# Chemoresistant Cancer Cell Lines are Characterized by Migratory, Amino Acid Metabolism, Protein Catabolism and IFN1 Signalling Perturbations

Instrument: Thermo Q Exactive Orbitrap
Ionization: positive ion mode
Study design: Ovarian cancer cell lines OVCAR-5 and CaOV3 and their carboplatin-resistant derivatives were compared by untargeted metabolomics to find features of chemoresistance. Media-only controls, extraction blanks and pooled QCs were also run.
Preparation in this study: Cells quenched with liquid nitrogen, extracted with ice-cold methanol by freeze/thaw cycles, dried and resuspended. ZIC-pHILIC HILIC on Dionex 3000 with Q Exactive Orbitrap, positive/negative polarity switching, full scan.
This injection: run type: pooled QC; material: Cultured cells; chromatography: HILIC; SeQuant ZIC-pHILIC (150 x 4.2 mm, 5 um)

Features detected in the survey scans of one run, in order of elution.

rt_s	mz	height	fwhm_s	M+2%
839	291.119	2.1e6	15	-
839	273.108	1.0e6	12	-
840	145.002	1.3e6	23	-
841	144.962	1.4e6	13	-
841	194.103	1.0e6	15	-
841	502.711	1.0e6	15	-
841	146.968	7.9e5	11	-
842	174.087	2.5e6	17	-
842	328.842	1.6e6	19	-
842	178.086	1.1e6	24	-
842	162.113	1.0e6	5	-
842	86.096	9.2e5	9	-
844	144.994	1.9e6	16	-
844	283.818	1.2e6	25	-
844	323.850	1.1e6	23	-
845	177.069	3.5e6	12	-
845	281.821	1.1e6	21	-
845	196.884	1.1e6	17	-
845	758.819	1.0e6	11	-
845	233.063	9.4e5	10	-
845	263.074	9.4e5	13	-
845	146.992	7.9e5	6	-
845	198.097	7.8e5	15	-
846	144.973	2.0e6	15	-
846	402.144	1.9e6	21	-
846	148.043	1.7e6	12	-
846	528.888	7.7e5	15	-
846	238.915	7.7e5	21	-
847	251.124	3.5e6	11	-
847	261.144	1.3e6	12	-
847	128.962	1.1e6	6	-
847	464.335	1.0e6	15	-
848	306.062	1.9e6	15	-
848	220.082	1.5e6	9	-
848	202.069	1.2e6	12	-
848	144.998	1.2e6	13	-
848	128.937	8.6e5	13	-
848	621.856	8.0e5	15	-
849	144.970	1.9e6	17	-
849	1114.755	1.5e6	15	-
849	123.964	1.4e6	25	-
849	674.838	1.3e6	5	-
849	145.005	1.2e6	9	-
849	147.998	8.9e5	17	-
849	175.119	8.5e5	14	-
849	192.139	8.4e5	17	-
849	330.139	8.4e5	10	-
849	873.802	8.2e5	5	-
849	800.811	4.3e6	19	-
849	1030.776	1.9e6	17	-
849	705.837	1.2e6	16	-
849	95.060	1.1e6	12	-
849	789.820	1.0e6	11	-
849	144.966	9.8e5	19	-
849	210.899	9.6e5	20	-
849	504.709	9.2e5	14	-
849	549.868	7.8e5	16	-
850	362.241	4.0e6	19	-
850	252.108	1.5e6	8	-
850	335.095	1.4e6	13	-
850	486.838	1.1e6	13	-
850	906.773	1.1e6	10	-
850	417.775	9.9e5	17	-
851	370.012	2.9e6	13	-
851	738.810	1.8e6	15	-
851	663.846	1.5e6	13	-
851	128.992	7.7e5	15	-
852	946.792	2.4e6	18	-
852	968.775	1.9e6	16	-
852	1052.758	1.8e6	12	-
852	372.010	1.5e6	7	-
852	822.792	1.3e6	15	-
852	128.971	1.3e6	8	-
852	144.960	1.1e6	6	-
852	128.935	9.7e5	4	-
853	442.901	5.1e6	24	-
853	778.829	4.4e6	20	-
853	424.864	3.9e6	23	-
853	884.792	3.2e6	15	-
853	842.802	1.6e6	7	-
853	86.060	1.2e6	8	-
853	747.828	1.0e6	15	-
854	217.129	1.9e6	10	-
854	208.938	1.8e6	31	-
854	592.829	1.4e6	19	-
854	114.055	1.4e6	12	-
854	676.809	1.2e6	22	-
855	570.847	4.1e6	21	-
855	129.957	3.2e6	34	-
855	654.829	3.1e6	18	-
855	862.810	2.3e6	19	-
855	216.022	2.2e6	17	-
855	358.893	2.0e6	20	-
855	105.042	1.4e6	26	-
855	530.829	1.3e6	11	-
855	281.993	1.2e6	13	-
855	133.063	9.1e5	6	-
855	387.958	7.6e5	5	-
856	486.867	5.2e6	24	-
856	352.253	2.4e6	30	-
856	362.743	2.0e6	27	-
856	508.846	1.9e6	15	-
856	259.025	1.8e6	10	-
857	282.119	3.1e6	25	-
857	381.904	1.0e6	13	-
858	446.845	4.4e6	23	-
858	560.963	2.0e6	10	-
858	552.811	1.6e6	19	-
858	297.921	1.4e6	5	-
859	622.964	4.7e6	10	-
859	327.954	1.9e6	4	-
859	130.958	1.7e6	35	-
859	237.023	1.7e6	8	-
859	262.036	1.1e6	5	-
859	132.044	2.0e6	15	-
859	92.058	8.8e5	9	-
860	344.005	1.9e6	6	-
860	321.997	1.7e6	7	-
860	198.023	1.0e6	10	-
861	309.017	4.2e6	14	-
861	131.315	3.6e6	14	-
861	132.846	3.4e6	8	-
861	573.968	1.9e6	10	-
861	477.332	1.2e6	36	-
861	115.050	1.0e6	19	-
862	282.005	4.5e6	9	-
862	285.128	4.4e6	12	-
862	358.244	4.3e6	9	-
862	225.035	4.0e6	15	-
862	87.079	3.8e6	15	-
862	332.869	3.1e6	13	-
862	427.987	1.7e6	6	-
862	595.945	1.7e6	13	-
862	248.996	1.6e6	12	-
862	464.334	1.0e6	11	-
863	500.860	4.1e6	13	-
863	596.940	2.5e6	11	-
863	273.992	1.9e6	9	-
863	522.841	1.9e6	9	-
863	668.824	1.8e6	7	-
863	356.874	1.7e6	6	-
863	606.824	1.6e6	8	-
863	502.857	1.5e6	9	-
864	270.894	5.3e6	20	-
864	131.311	4.5e6	10	-
864	132.850	4.4e6	6	-
864	398.840	2.9e6	7	-
864	438.859	2.5e6	5	-
864	376.858	2.1e6	9	-
864	272.892	2.0e6	18	-
864	584.841	1.6e6	12	-
864	534.940	1.4e6	5	-
864	334.866	1.1e6	8	-
865	228.901	3.5e6	14	-
865	354.876	3.4e6	11	-
865	233.999	3.2e6	6	-
865	212.018	1.9e6	10	-
865	390.828	1.5e6	9	-
865	224.969	1.0e6	7	-
866	222.972	3.2e6	11	-
866	104.993	1.7e6	15	-
866	352.832	1.6e6	25	-
866	460.840	1.3e6	11	-
866	257.999	1.1e6	11	-
867	200.041	4.5e6	16	-
867	162.951	3.2e6	15	-
867	332.894	3.1e6	13	-
867	132.121	3.0e6	4	-
867	294.873	2.5e6	15	-
867	282.993	2.0e6	11	-
867	248.912	1.7e6	29	-
867	340.952	1.3e6	16	-
867	203.016	1.2e6	12	-
867	544.892	1.2e6	15	-
867	235.996	1.0e6	5	-
867	309.986	9.9e5	9	-
868	269.993	2.7e6	15	-
868	350.834	2.6e6	13	-
868	570.916	1.8e6	12	-
868	474.836	1.7e6	20	-
868	546.891	1.3e6	15	-
869	286.860	2.4e6	21	-
869	327.952	2.2e6	13	-
869	343.165	1.6e6	18	-
869	412.835	1.0e6	9	-
869	702.496	5.2e6	29	-
869	212.053	4.9e6	14	-
869	186.011	1.8e6	13	-
869	385.911	1.5e6	11	-
869	501.030	1.2e6	8	-
869	572.913	1.2e6	8	-
869	342.821	9.7e5	10	-
869	342.948	7.7e5	7	-
870	284.863	2.9e6	29	-
870	261.980	1.8e6	13	-
870	462.007	1.2e6	6	-
870	455.350	1.1e6	11	-
871	402.051	2.3e6	12	-
871	151.048	2.0e6	11	-
871	159.996	1.8e6	15	-
